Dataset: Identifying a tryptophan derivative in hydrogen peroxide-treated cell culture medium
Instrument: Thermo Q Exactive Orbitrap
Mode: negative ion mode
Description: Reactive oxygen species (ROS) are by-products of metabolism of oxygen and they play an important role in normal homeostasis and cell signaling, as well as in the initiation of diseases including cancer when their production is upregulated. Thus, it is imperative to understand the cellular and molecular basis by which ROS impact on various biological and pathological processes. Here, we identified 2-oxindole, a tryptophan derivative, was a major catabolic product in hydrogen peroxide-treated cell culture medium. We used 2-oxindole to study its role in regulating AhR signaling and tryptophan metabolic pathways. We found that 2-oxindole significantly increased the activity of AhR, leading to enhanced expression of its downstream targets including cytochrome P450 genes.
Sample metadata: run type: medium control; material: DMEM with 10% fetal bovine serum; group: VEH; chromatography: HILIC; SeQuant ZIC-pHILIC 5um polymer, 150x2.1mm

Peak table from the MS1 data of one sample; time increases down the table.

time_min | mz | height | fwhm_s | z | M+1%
0.70 | 175.0811 | 2.6e4 | 11 | - | -
0.70 | 112.0141 | 2.6e4 | 127 | - | -
0.70 | 109.0225 | 2.4e4 | 21 | - | -
0.70 | 220.9358 | 2.4e4 | 16 | - | -
0.70 | 198.0414 | 2.4e4 | 9 | - | -
0.70 | 105.0321 | 2.3e4 | 5 | - | -
0.70 | 92.0404 | 2.3e4 | 10 | - | -
0.72 | 105.0585 | 5.7e4 | 19 | - | -
0.72 | 183.0517 | 4.9e4 | 36 | - | -
0.72 | 109.0601 | 4.5e4 | 12 | - | -
0.72 | 336.8988 | 3.5e4 | 14 | - | -
0.72 | 192.0520 | 3.1e4 | 22 | - | -
0.72 | 170.9960 | 2.5e4 | 14 | - | -
0.72 | 82.0534 | 2.2e4 | 15 | - | -
0.75 | 195.9683 | 3.4e4 | 32 | - | -
0.83 | 215.0681 | 9.8e4 | 22 | - | -
0.83 | 254.1045 | 7.2e4 | 15 | - | -
0.83 | 141.9379 | 5.4e4 | 10 | - | -
0.83 | 281.1157 | 5.3e4 | 18 | - | -
0.83 | 284.1266 | 5.1e4 | 27 | - | -
0.83 | 265.1208 | 4.8e4 | 26 | - | -
0.83 | 229.1204 | 4.1e4 | 11 | - | -
0.83 | 293.1271 | 4.1e4 | 37 | - | -
0.83 | 238.1093 | 3.9e4 | 26 | - | -
0.83 | 305.1271 | 3.8e4 | 26 | - | -
0.83 | 231.0885 | 3.6e4 | 18 | - | -
0.83 | 263.1051 | 3.3e4 | 14 | - | -
0.83 | 291.1114 | 3.2e4 | 43 | - | -
0.83 | 254.0795 | 3.1e4 | 7 | - | -
0.83 | 209.0828 | 3.0e4 | 7 | - | -
0.86 | 187.0729 | 2.0e5 | 22 | - | -
0.86 | 166.0613 | 2.0e5 | 23 | - | -
0.86 | 252.1002 | 1.9e5 | 27 | - | -
0.86 | 143.0353 | 1.9e5 | 12 | - | -
0.86 | 237.0891 | 1.9e5 | 33 | - | -
0.86 | 142.0400 | 1.8e5 | 11 | - | -
0.86 | 201.0888 | 1.8e5 | 34 | - | -
0.86 | 127.0502 | 1.8e5 | 42 | - | -
0.86 | 146.0462 | 1.8e5 | 11 | - | -
0.86 | 200.0571 | 1.8e5 | 21 | - | -
